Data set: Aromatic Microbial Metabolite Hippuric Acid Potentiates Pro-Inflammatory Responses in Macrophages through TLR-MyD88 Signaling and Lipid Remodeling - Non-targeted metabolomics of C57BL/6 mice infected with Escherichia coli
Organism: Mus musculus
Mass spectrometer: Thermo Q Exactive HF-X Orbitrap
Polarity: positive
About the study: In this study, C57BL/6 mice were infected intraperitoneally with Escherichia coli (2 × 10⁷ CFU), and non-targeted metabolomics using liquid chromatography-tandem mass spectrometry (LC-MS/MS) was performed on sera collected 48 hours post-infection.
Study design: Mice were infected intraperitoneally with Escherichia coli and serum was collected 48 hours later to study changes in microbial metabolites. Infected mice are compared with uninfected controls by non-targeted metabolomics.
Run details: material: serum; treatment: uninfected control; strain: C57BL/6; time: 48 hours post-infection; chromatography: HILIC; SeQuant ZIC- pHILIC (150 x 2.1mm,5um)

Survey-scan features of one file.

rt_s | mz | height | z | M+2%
76 | 536.4322 | 3.9e5 | - | -
76 | 416.2683 | 3.9e5 | - | -
76 | 461.4000 | 3.6e5 | - | -
76 | 495.4055 | 3.6e5 | - | -
76 | 488.3742 | 3.4e5 | - | -
76 | 389.3417 | 3.3e5 | - | -
76 | 459.3839 | 3.3e5 | - | -
77 | 223.1698 | 3.8e6 | 1 | -
77 | 346.2747 | 3.6e6 | 1 | -
77 | 221.1542 | 3.5e6 | 1 | -
77 | 351.2899 | 1.6e6 | 1 | -
77 | 359.1858 | 1.3e6 | - | -
77 | 361.2015 | 1.1e6 | - | -
77 | 627.5359 | 1.1e6 | 1 | -
77 | 434.7809 | 8.8e5 | 2 | -
77 | 347.1858 | 7.2e5 | - | -
77 | 462.3585 | 6.6e5 | - | -
77 | 291.1233 | 5.4e5 | - | -
77 | 343.1911 | 5.4e5 | - | -
77 | 451.3789 | 5.4e5 | - | -
77 | 431.3528 | 5.3e5 | - | -
77 | 467.3739 | 5.2e5 | - | -
77 | 319.1545 | 4.8e5 | - | -
77 | 405.3369 | 4.7e5 | - | -
77 | 275.1284 | 4.7e5 | - | -
77 | 519.4056 | 4.6e5 | - | -
77 | 412.3427 | 4.6e5 | - | -
77 | 415.3578 | 4.6e5 | - | -
77 | 440.3742 | 4.6e5 | - | -
77 | 363.2170 | 4.2e5 | - | -
77 | 267.1231 | 4.1e5 | - | -
77 | 435.3840 | 3.8e5 | - | -
77 | 482.3849 | 3.5e5 | - | -
77 | 473.3630 | 3.2e5 | - | -
78 | 329.2480 | 6.9e6 | 1 | -
78 | 362.2696 | 4.0e6 | 1 | -
78 | 105.0702 | 3.7e6 | - | -
78 | 161.1329 | 2.1e6 | - | -
78 | 237.1854 | 2.1e6 | - | -
78 | 118.0654 | 2.0e6 | - | -
78 | 309.2219 | 1.9e6 | 1 | -
78 | 346.1688 | 1.9e6 | - | -
78 | 147.0808 | 1.8e6 | - | -
78 | 344.2590 | 1.5e6 | - | -
78 | 377.1966 | 1.5e6 | - | -
78 | 161.0965 | 1.2e6 | - | -
78 | 447.3477 | 1.2e6 | - | -
78 | 315.2325 | 1.1e6 | - | -
78 | 410.3271 | 8.8e5 | - | -
78 | 213.1643 | 8.5e5 | - | -
78 | 298.2748 | 8.0e5 | - | -
78 | 187.1486 | 7.9e5 | - | -
78 | 205.1592 | 7.6e5 | - | -
78 | 364.2852 | 6.9e5 | - | -
78 | 187.1123 | 6.9e5 | - | -
78 | 438.3585 | 6.8e5 | - | -
78 | 257.1177 | 6.7e5 | - | -
78 | 199.1486 | 6.7e5 | - | -
78 | 115.0546 | 6.4e5 | - | -
78 | 465.3585 | 5.6e5 | - | -
78 | 375.1808 | 5.3e5 | - | -
78 | 322.2745 | 5.3e5 | - | -
78 | 311.1494 | 5.0e5 | - | -
78 | 480.3691 | 5.0e5 | - | -
78 | 434.3274 | 4.3e5 | - | -
78 | 463.3427 | 4.3e5 | - | -
78 | 357.2792 | 4.1e5 | - | -
78 | 311.2373 | 3.9e5 | - | -
78 | 599.5040 | 3.9e5 | - | -
78 | 417.3004 | 3.9e5 | - | -
78 | 81.8068 | 3.8e5 | - | -
78 | 171.1172 | 3.8e5 | - | -
78 | 333.2790 | 3.4e5 | - | -
79 | 91.0545 | 6.2e6 | 1 | -
79 | 320.2590 | 5.4e6 | 1 | -
79 | 338.2695 | 4.2e6 | 1 | -
79 | 95.0858 | 3.5e6 | - | -
79 | 131.0859 | 3.3e6 | - | -
79 | 319.2274 | 3.0e6 | 1 | -
79 | 299.2587 | 3.0e6 | 1 | -
79 | 281.2480 | 2.8e6 | 1 | -
79 | 119.0859 | 2.8e6 | - | -
79 | 133.1016 | 2.6e6 | - | -
79 | 331.2636 | 2.4e6 | 1 | -
79 | 179.1071 | 2.3e6 | - | -
79 | 272.2225 | 2.3e6 | - | -
79 | 117.0702 | 2.2e6 | - | -
79 | 283.2062 | 2.1e6 | 1 | -
79 | 247.1698 | 2.0e6 | - | -
79 | 293.1915 | 1.9e6 | 2 | -
79 | 81.0701 | 1.8e6 | - | -
79 | 251.2011 | 1.8e6 | 1 | -
79 | 163.1485 | 1.8e6 | - | -
79 | 295.2274 | 1.8e6 | 1 | -
79 | 316.2852 | 1.8e6 | - | -
79 | 219.1385 | 1.7e6 | - | -
79 | 93.0702 | 1.7e6 | - | -
79 | 379.2121 | 1.7e6 | 1 | -
79 | 336.2539 | 1.7e6 | - | -
79 | 75.8068 | 1.6e6 | - | -
79 | 135.1172 | 1.6e6 | - | -
79 | 267.2113 | 1.5e6 | - | -
79 | 145.1016 | 1.5e6 | - | -
79 | 261.1854 | 1.5e6 | - | -
79 | 321.2431 | 1.4e6 | - | -
79 | 205.1228 | 1.4e6 | - | -
79 | 147.1172 | 1.4e6 | - | -
79 | 159.1173 | 1.4e6 | - | -
79 | 175.1486 | 1.4e6 | - | -
79 | 207.1385 | 1.4e6 | - | -
79 | 129.0702 | 1.4e6 | - | -
79 | 137.1329 | 1.4e6 | - | -
79 | 75.8075 | 1.3e6 | - | -
79 | 201.1279 | 1.2e6 | - | -
79 | 318.2433 | 1.2e6 | - | -
79 | 416.2286 | 1.2e6 | - | -
79 | 149.0965 | 1.2e6 | - | -
79 | 393.1914 | 1.2e6 | - | -
79 | 149.1329 | 1.1e6 | - | -
79 | 201.1643 | 1.1e6 | - | -
79 | 191.1072 | 1.1e6 | - | -
79 | 436.3428 | 1.0e6 | - | -
79 | 235.1698 | 1.0e6 | - | -
79 | 173.1330 | 9.9e5 | - | -
79 | 233.1542 | 9.7e5 | - | -
79 | 283.2637 | 9.4e5 | - | -
79 | 325.2168 | 8.8e5 | - | -
79 | 189.1643 | 8.6e5 | - | -
79 | 175.1122 | 8.4e5 | - | -
79 | 179.1435 | 8.3e5 | - | -
79 | 323.2586 | 7.8e5 | - | -
79 | 314.2695 | 7.8e5 | - | -
79 | 343.2268 | 7.6e5 | - | -
79 | 143.0859 | 7.4e5 | - | -
79 | 295.1910 | 7.2e5 | - | -
79 | 445.3320 | 7.2e5 | - | -
79 | 299.2012 | 6.8e5 | - | -
79 | 293.1389 | 6.8e5 | - | -
79 | 157.1016 | 6.6e5 | - | -
79 | 307.2636 | 6.6e5 | - | -
79 | 349.2741 | 6.5e5 | - | -
79 | 408.3115 | 6.2e5 | - | -
79 | 183.1173 | 6.1e5 | - | -
79 | 177.1643 | 5.9e5 | - | -
79 | 253.2531 | 5.8e5 | - | -
79 | 345.1703 | 5.6e5 | - | -
79 | 345.2431 | 5.6e5 | - | -
79 | 128.0624 | 5.5e5 | - | -
79 | 393.3006 | 5.4e5 | - | -
79 | 296.1863 | 5.4e5 | - | -
79 | 217.1592 | 5.4e5 | - | -
79 | 421.3319 | 5.4e5 | - | -
79 | 347.2583 | 5.3e5 | - | -
79 | 257.1904 | 5.3e5 | - | -
79 | 312.2539 | 5.2e5 | - | -
79 | 203.1800 | 5.1e5 | - | -
79 | 273.1853 | 4.9e5 | - | -
79 | 261.2218 | 4.9e5 | - | -
79 | 203.1436 | 4.9e5 | - | -
79 | 169.1016 | 4.7e5 | - | -
79 | 177.0915 | 4.6e5 | - | -
79 | 365.2694 | 4.6e5 | - | -
79 | 217.1957 | 4.6e5 | - | -
79 | 291.2325 | 4.5e5 | - | -
79 | 373.2745 | 4.4e5 | - | -
79 | 181.1592 | 4.4e5 | - | -
79 | 79.0545 | 4.4e5 | - | -
79 | 141.0702 | 4.3e5 | - | -
79 | 229.1594 | 4.2e5 | - | -
79 | 293.2479 | 4.1e5 | - | -
79 | 289.2166 | 4.0e5 | - | -
79 | 173.0966 | 4.0e5 | - | -
79 | 197.0814 | 3.8e5 | - | -
79 | 384.3115 | 3.8e5 | - | -
79 | 245.1542 | 3.8e5 | - | -
79 | 443.3163 | 3.5e5 | - | -
79 | 243.1749 | 3.5e5 | - | -
79 | 341.3056 | 3.5e5 | - | -
80 | 239.1647 | 6.6e6 | 1 | -
80 | 277.2168 | 3.8e6 | 1 | -
80 | 193.1228 | 2.7e6 | 1 | -
80 | 297.2431 | 2.3e6 | 1 | -
80 | 249.1855 | 2.2e6 | 1 | -
80 | 354.2645 | 2.2e6 | - | -
80 | 263.2011 | 2.0e6 | 1 | 35
80 | 271.2273 | 1.6e6 | - | -
80 | 365.1966 | 1.3e6 | - | -
80 | 253.2167 | 1.1e6 | - | -
80 | 317.2117 | 1.1e6 | - | -
80 | 267.1960 | 1.0e6 | - | -
80 | 363.1808 | 1.0e6 | - | -
80 | 379.1757 | 8.5e5 | - | -
80 | 382.2959 | 8.2e5 | - | -
80 | 288.2539 | 8.1e5 | - | -
80 | 255.2324 | 8.0e5 | - | -
80 | 293.2117 | 7.7e5 | - | -
80 | 275.2011 | 6.9e5 | - | -
80 | 256.1912 | 6.8e5 | - | -
80 | 318.3009 | 6.2e5 | - | -
80 | 243.1959 | 6.1e5 | - | -
80 | 235.2062 | 5.8e5 | - | -
80 | 284.2225 | 5.3e5 | - | -
80 | 363.2535 | 5.0e5 | - | -
80 | 424.3064 | 4.9e5 | - | -
80 | 281.2116 | 4.7e5 | - | -
80 | 380.2801 | 4.4e5 | - | -
80 | 191.1799 | 4.3e5 | - | -
80 | 221.1905 | 3.8e5 | - | -
80 | 189.1279 | 3.7e5 | - | -
80 | 243.2112 | 3.3e5 | - | -
81 | 79.3841 | 4.2e6 | - | -
81 | 265.1804 | 3.1e6 | - | -
81 | 242.1756 | 2.3e6 | - | -
81 | 254.1756 | 1.1e6 | - | -
81 | 269.2117 | 7.4e5 | - | -
81 | 275.1691 | 5.4e5 | - | -
81 | 265.2168 | 4.8e5 | - | -
81 | 167.1435 | 4.8e5 | - | -
81 | 165.1642 | 4.3e5 | - | -
81 | 237.2218 | 4.1e5 | - | -
81 | 395.2073 | 3.9e5 | - | -
82 | 529.2556 | 4.7e6 | 1 | -
82 | 654.3332 | 4.3e6 | 1 | -
82 | 498.8046 | 4.1e6 | 2 | -
82 | 637.3067 | 3.1e6 | 1 | -
82 | 389.2546 | 3.0e6 | 3 | -
82 | 585.3182 | 2.8e6 | 1 | -
82 | 332.8722 | 2.7e6 | 3 | -
82 | 268.1549 | 2.5e6 | - | -
82 | 79.4956 | 2.5e6 | - | -
82 | 663.4551 | 2.2e6 | 1 | -
82 | 281.1753 | 1.9e6 | - | -
82 | 178.6154 | 1.8e6 | - | -
82 | 363.1920 | 1.7e6 | - | -
82 | 79.4963 | 1.7e6 | - | -
82 | 427.2651 | 1.6e6 | 3 | -
82 | 178.6180 | 1.6e6 | - | -
82 | 680.4815 | 1.3e6 | 1 | -
82 | 151.1122 | 1.1e6 | - | -
82 | 730.4647 | 1.0e6 | - | -
82 | 263.1648 | 8.8e5 | - | -
82 | 292.1929 | 8.5e5 | - | -
82 | 332.2801 | 8.4e5 | - | -
82 | 292.4436 | 8.0e5 | - | -
82 | 178.8663 | 7.6e5 | - | -
82 | 259.1698 | 7.6e5 | - | -
82 | 483.6474 | 7.5e5 | - | -
82 | 363.2383 | 7.0e5 | - | -
82 | 362.9872 | 6.9e5 | - | -
82 | 241.1803 | 6.9e5 | - | -
82 | 178.8688 | 6.8e5 | - | -
82 | 315.2537 | 6.7e5 | - | -
82 | 455.1821 | 5.2e5 | - | -
82 | 391.4953 | 5.1e5 | - | -
82 | 258.2070 | 4.9e5 | - | -
82 | 536.1663 | 4.5e5 | - | -
82 | 285.2067 | 3.8e5 | - | -
82 | 356.2801 | 3.3e5 | - | -
84 | 294.8617 | 5.6e6 | 3 | -
84 | 357.2152 | 5.1e6 | 2 | -
84 | 272.1862 | 2.9e6 | - | -
84 | 485.2907 | 2.1e6 | 1 | -
84 | 351.2439 | 2.1e6 | 3 | -
84 | 425.7755 | 2.0e6 | 2 | -
84 | 431.3164 | 2.0e6 | 1 | -
84 | 391.2849 | 1.8e6 | 1 | -
84 | 583.3783 | 1.2e6 | 2 | -
84 | 251.1283 | 1.1e6 | - | -
84 | 141.0662 | 1.1e6 | - | -
84 | 372.2206 | 1.0e6 | - | -
84 | 266.1393 | 8.7e5 | - | -
84 | 526.3622 | 7.8e5 | - | -
84 | 228.1600 | 7.3e5 | - | -
84 | 207.1749 | 6.8e5 | - | -
84 | 427.2525 | 4.7e5 | - | -
84 | 215.1648 | 4.5e5 | - | -
84 | 313.2742 | 4.1e5 | - | -
85 | 384.7728 | 5.9e6 | 2 | -
85 | 430.2444 | 3.6e6 | 1 | -
85 | 599.3914 | 2.8e6 | 1 | -
85 | 502.3174 | 2.4e6 | 1 | -
85 | 338.3422 | 1.6e6 | - | -
85 | 322.2125 | 1.5e6 | 2 | -
85 | 266.1871 | 1.5e6 | - | -
85 | 135.0808 | 1.2e6 | - | -
85 | 341.3533 | 1.2e6 | - | -
85 | 297.0832 | 1.1e6 | - | -
85 | 360.2904 | 9.9e5 | - | -
85 | 371.1020 | 9.4e5 | - | -
85 | 151.1486 | 8.0e5 | - | -
85 | 252.1599 | 5.8e5 | - | -
85 | 343.2637 | 4.8e5 | - | -
85 | 355.0705 | 4.7e5 | - | -
85 | 234.1495 | 4.1e5 | - | -
85 | 337.2014 | 3.4e5 | - | -
86 | 313.1440 | 6.5e6 | 1 | -
86 | 310.2382 | 6.0e6 | 1 | -
86 | 181.0864 | 4.9e6 | - | -
86 | 263.2375 | 4.5e6 | 1 | -
86 | 279.1596 | 3.6e6 | - | -
86 | 256.8510 | 3.5e6 | 3 | -
86 | 223.0970 | 2.1e6 | - | -
86 | 225.1127 | 2.0e6 | - | -
86 | 245.2269 | 1.7e6 | - | -
86 | 241.1552 | 1.5e6 | - | -
86 | 451.3191 | 1.2e6 | - | -
86 | 225.1490 | 1.1e6 | - | -
86 | 374.3271 | 1.0e6 | - | -
86 | 163.1121 | 1.0e6 | - | -
86 | 399.2513 | 9.2e5 | - | -
86 | 339.2899 | 8.8e5 | - | -
86 | 309.2066 | 8.7e5 | - | -
86 | 251.0473 | 8.5e5 | - | -
86 | 349.2016 | 7.4e5 | - | -
86 | 224.0638 | 6.6e5 | - | -
86 | 315.2046 | 6.5e5 | - | -
86 | 330.1705 | 5.8e5 | - | -
86 | 327.0086 | 5.6e5 | - | -
86 | 269.2480 | 5.4e5 | - | -
86 | 379.2849 | 5.2e5 | - | -
86 | 309.5370 | 5.1e5 | - | -
86 | 367.2122 | 5.1e5 | - | -
86 | 236.1651 | 5.0e5 | - | -
86 | 202.1079 | 3.9e5 | - | -
86 | 403.2850 | 3.7e5 | - | -
87 | 372.3116 | 4.5e6 | 1 | -
87 | 223.0642 | 4.1e6 | - | -
87 | 355.2849 | 3.0e6 | 1 | -
87 | 337.2742 | 1.7e6 | - | -
87 | 235.1335 | 1.4e6 | - | -
87 | 284.2953 | 1.4e6 | - | -
87 | 357.3005 | 1.3e6 | - | -
87 | 401.3421 | 1.2e6 | 1 | -
87 | 265.2531 | 1.1e6 | - | -
87 | 283.1910 | 9.1e5 | - | -
87 | 464.2838 | 8.8e5 | - | -
87 | 163.0758 | 8.6e5 | - | -
87 | 285.2906 | 8.5e5 | - | -
87 | 437.2654 | 8.4e5 | - | -
87 | 353.2693 | 7.5e5 | - | -
87 | 399.3265 | 7.2e5 | - | -
87 | 84.2842 | 7.1e5 | - | -
87 | 165.1279 | 6.7e5 | - | -
87 | 193.1593 | 6.0e5 | - | -
87 | 177.0875 | 6.0e5 | - | -
87 | 414.3220 | 5.8e5 | - | -
87 | 225.1854 | 5.7e5 | - | -
87 | 408.3115 | 5.7e5 | - | -
87 | 326.2696 | 5.7e5 | - | -
87 | 460.2550 | 5.4e5 | - | -
87 | 50.4760 | 5.0e5 | - | -
87 | 84.2850 | 4.9e5 | - | -
87 | 327.2535 | 4.1e5 | - | -
87 | 269.2269 | 3.8e5 | - | -
88 | 415.2123 | 3.1e6 | 1 | -
88 | 149.0601 | 1.6e6 | - | -
88 | 202.1443 | 1.1e6 | - | -
88 | 121.0651 | 1.0e6 | - | -
88 | 281.1388 | 8.9e5 | - | -
88 | 253.1803 | 6.6e5 | - | -
88 | 432.2388 | 5.9e5 | - | -
88 | 208.1337 | 5.8e5 | - | -
88 | 300.2903 | 5.7e5 | - | -
88 | 329.0056 | 5.5e5 | - | -
88 | 330.2645 | 4.9e5 | - | -
88 | 227.2011 | 4.4e5 | - | -
88 | 225.0610 | 4.1e5 | - | -
88 | 307.1909 | 3.6e5 | - | -
88 | 267.2325 | 3.4e5 | - | -
89 | 419.7755 | 1.9e6 | 2 | -
89 | 417.3370 | 1.7e6 | - | -
89 | 404.2075 | 1.3e6 | - | -
89 | 280.1863 | 1.2e6 | 3 | -
89 | 387.1936 | 1.0e6 | - | -
89 | 223.1334 | 9.9e5 | - | -
89 | 241.1439 | 8.9e5 | - | -
89 | 219.1748 | 7.2e5 | - | -
89 | 732.5553 | 6.5e5 | - | -
89 | 95.0495 | 6.3e5 | - | -
89 | 183.1385 | 5.6e5 | - | -
89 | 317.2480 | 5.4e5 | - | -
89 | 288.1810 | 5.2e5 | - | -
89 | 271.1909 | 3.6e5 | - | -
89 | 341.1964 | 3.5e5 | - | -
90 | 123.1172 | 2.3e6 | - | -
90 | 387.1809 | 1.8e6 | 1 | -
90 | 213.1491 | 1.1e6 | - | -
90 | 621.3045 | 8.8e5 | - | -
90 | 209.1542 | 8.8e5 | - | -
90 | 177.1279 | 8.3e5 | - | -
90 | 265.1965 | 6.5e5 | - | -
90 | 200.1286 | 6.5e5 | - | -
90 | 248.1862 | 6.0e5 | - | -
90 | 311.1858 | 5.1e5 | - | -
90 | 570.2840 | 4.8e5 | - | -
90 | 83.0494 | 4.0e5 | - | -
90 | 133.0652 | 3.8e5 | - | -
90 | 279.1960 | 3.7e5 | - | -
90 | 167.0707 | 3.3e5 | - | -
91 | 109.1015 | 3.4e6 | - | -
